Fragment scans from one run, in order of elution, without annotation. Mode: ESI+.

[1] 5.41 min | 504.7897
| m/z | rel. int. |
|---|---|
| 70.0652 | 218 |
| 72.0811 | 35 |
| 101.0715 | 43 |
| 133.0609 | 48 |
| 197.1279 | 42 |
| 213.0869 | 78 |
| 226.1188 | 151 |
| 230.1134 | 999 |
| 231.1166 | 101 |
| 325.1877 | 43 |
| 329.1808 | 35 |
| 339.2035 | 59 |
| 468.2456 | 42 |
| 504.7897 | 48 |

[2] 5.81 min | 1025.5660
| m/z | rel. int. |
|---|---|
| 245.1135 | 87 |
| 342.1808 | 135 |
| 455.2646 | 197 |
| 472.2911 | 64 |
| 486.2698 | 60 |
| 555.3294 | 67 |
| 583.3231 | 538 |
| 584.3260 | 167 |
| 682.3915 | 69 |
| 781.4598 | 134 |
| 782.4626 | 59 |
| 827.4291 | 511 |
| 828.4322 | 225 |
| 1025.5664 | 999 |

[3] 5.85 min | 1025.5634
| m/z | rel. int. |
|---|---|
| 245.1132 | 89 |
| 342.1804 | 139 |
| 355.1605 | 54 |
| 455.2644 | 198 |
| 472.2914 | 68 |
| 486.2696 | 62 |
| 555.3289 | 63 |
| 583.3231 | 518 |
| 584.3260 | 166 |
| 682.3917 | 56 |
| 781.4599 | 96 |
| 827.4291 | 359 |
| 828.4318 | 158 |
| 1025.5659 | 999 |

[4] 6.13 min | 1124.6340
| m/z | rel. int. |
|---|---|
| 342.1804 | 83 |
| 344.1821 | 108 |
| 454.2303 | 38 |
| 455.2651 | 93 |
| 472.2396 | 47 |
| 472.2928 | 35 |
| 583.3240 | 254 |
| 584.3271 | 75 |
| 781.4589 | 132 |
| 782.4632 | 54 |
| 926.4966 | 338 |
| 927.4989 | 175 |
| 928.5035 | 43 |
| 1124.6329 | 999 |

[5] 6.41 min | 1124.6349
| m/z | rel. int. |
|---|---|
| 342.1810 | 104 |
| 344.1816 | 120 |
| 455.2651 | 146 |
| 472.2404 | 82 |
| 583.3239 | 563 |
| 584.3269 | 185 |
| 653.4020 | 88 |
| 682.3928 | 77 |
| 781.4617 | 337 |
| 782.4648 | 147 |
| 926.4991 | 593 |
| 927.5021 | 303 |
| 928.5043 | 80 |
| 1124.6357 | 999 |

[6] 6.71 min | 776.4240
| m/z | rel. int. |
|---|---|
| 70.0654 | 99 |
| 197.1283 | 60 |
| 230.1137 | 141 |
| 245.1130 | 999 |
| 246.1165 | 98 |
| 296.1969 | 105 |
| 331.1613 | 97 |
| 395.2654 | 52 |
| 455.2664 | 53 |
| 583.3241 | 121 |
| 626.3528 | 51 |
| 725.4185 | 273 |
| 726.4215 | 110 |
| 776.4227 | 359 |

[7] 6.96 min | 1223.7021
| m/z | rel. int. |
|---|---|
| 342.1805 | 73 |
| 344.1818 | 55 |
| 395.2650 | 33 |
| 455.2645 | 61 |
| 472.2393 | 49 |
| 583.3239 | 150 |
| 584.3280 | 49 |
| 752.4718 | 47 |
| 880.5278 | 154 |
| 881.5297 | 72 |
| 926.4967 | 261 |
| 927.4998 | 129 |
| 928.5021 | 36 |
| 1223.7009 | 999 |

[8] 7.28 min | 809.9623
| m/z | rel. int. |
|---|---|
| 70.0652 | 44 |
| 72.0809 | 21 |
| 195.1128 | 20 |
| 200.1393 | 34 |
| 228.1339 | 27 |
| 263.1389 | 233 |
| 264.1429 | 34 |
| 360.1915 | 999 |
| 361.1948 | 188 |
| 362.1970 | 26 |
| 459.2599 | 34 |
| 807.4423 | 22 |
| 809.9619 | 184 |

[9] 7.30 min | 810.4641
| m/z | rel. int. |
|---|---|
| 70.0655 | 40 |
| 72.0806 | 25 |
| 195.1126 | 24 |
| 200.1398 | 40 |
| 228.1343 | 27 |
| 229.1549 | 27 |
| 263.1388 | 257 |
| 264.1416 | 40 |
| 308.1972 | 24 |
| 360.1914 | 999 |
| 361.1946 | 230 |
| 362.1983 | 27 |
| 459.2596 | 37 |
| 810.4633 | 197 |

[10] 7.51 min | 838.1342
| m/z | rel. int. |
|---|---|
| 70.0654 | 92 |
| 101.0717 | 38 |
| 226.1189 | 42 |
| 245.1134 | 999 |
| 246.1171 | 118 |
| 340.1619 | 60 |
| 342.1808 | 50 |
| 453.2458 | 57 |
| 455.2661 | 61 |
| 583.3245 | 93 |
| 653.3610 | 104 |
| 827.4304 | 66 |
| 828.4338 | 34 |
| 838.1335 | 620 |

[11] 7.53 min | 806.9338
| m/z | rel. int. |
|---|---|
| 70.0655 | 112 |
| 133.0619 | 31 |
| 155.0812 | 41 |
| 183.1501 | 46 |
| 213.0875 | 40 |
| 229.1540 | 34 |
| 230.1134 | 999 |
| 231.1172 | 82 |
| 337.2230 | 60 |
| 365.2189 | 49 |
| 594.3253 | 47 |
| 611.3549 | 65 |
| 774.4161 | 32 |
| 806.9313 | 336 |

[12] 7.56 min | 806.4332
| m/z | rel. int. |
|---|---|
| 70.0652 | 146 |
| 183.1489 | 61 |
| 211.1443 | 46 |
| 229.1547 | 82 |
| 230.1136 | 999 |
| 231.1160 | 98 |
| 245.1148 | 56 |
| 337.2237 | 63 |
| 365.2159 | 52 |
| 594.3258 | 63 |
| 611.3513 | 72 |
| 612.3540 | 44 |
| 774.4174 | 49 |
| 806.4297 | 355 |

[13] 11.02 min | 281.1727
| m/z | rel. int. |
|---|---|
| 144.0810 | 84 |
| 173.0833 | 999 |
| 184.0764 | 221 |
| 186.0917 | 155 |

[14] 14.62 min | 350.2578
| m/z | rel. int. |
|---|---|
| 131.0025 | 198 |
| 295.1946 | 262 |
| 350.2573 | 999 |

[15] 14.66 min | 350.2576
| m/z | rel. int. |
|---|---|
| 112.0279 | 194 |
| 131.0020 | 460 |
| 350.2568 | 999 |

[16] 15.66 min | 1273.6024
| m/z | rel. int. |
|---|---|
| 525.1820 | 22 |
| 581.2436 | 389 |
| 582.2469 | 105 |
| 583.2505 | 24 |
| 637.3058 | 999 |
| 638.3093 | 329 |
| 639.3129 | 58 |
| 1273.6029 | 612 |

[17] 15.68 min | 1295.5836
| m/z | rel. int. |
|---|---|
| 637.3064 | 55 |
| 638.3108 | 32 |
| 659.2878 | 999 |
| 659.7885 | 22 |
| 660.2905 | 344 |
| 661.2952 | 57 |
| 974.9522 | 24 |
| 977.4352 | 138 |
| 977.9374 | 140 |
| 978.4403 | 81 |
| 978.9425 | 32 |
| 1293.0807 | 35 |
| 1293.5956 | 60 |
| 1295.5851 | 566 |

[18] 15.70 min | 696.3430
| m/z | rel. int. |
|---|---|
| 147.1173 | 81 |
| 337.0246 | 206 |
| 393.0873 | 307 |
| 394.0919 | 38 |
| 469.1174 | 42 |
| 525.1808 | 242 |
| 526.1844 | 58 |
| 581.2433 | 443 |
| 582.2477 | 120 |
| 637.3058 | 999 |
| 638.3098 | 317 |
| 639.3132 | 61 |
| 659.2870 | 258 |
| 660.2920 | 42 |

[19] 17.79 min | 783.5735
| m/z | rel. int. |
|---|---|
| 301.1404 | 69 |
| 393.2978 | 999 |
| 394.3019 | 218 |
| 395.3052 | 25 |
| 413.2664 | 449 |
| 414.2695 | 114 |

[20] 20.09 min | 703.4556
| m/z | rel. int. |
|---|---|
| 119.0861 | 10 |
| 703.4539 | 999 |

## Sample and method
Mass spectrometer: impact II
Study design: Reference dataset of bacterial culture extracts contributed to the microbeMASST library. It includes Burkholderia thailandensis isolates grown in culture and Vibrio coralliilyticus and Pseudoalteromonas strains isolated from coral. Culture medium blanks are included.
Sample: run type: medium control; medium: LB; material: LB culture medium
Keywords: microbeMAAST, Burkholderia, Virbrio
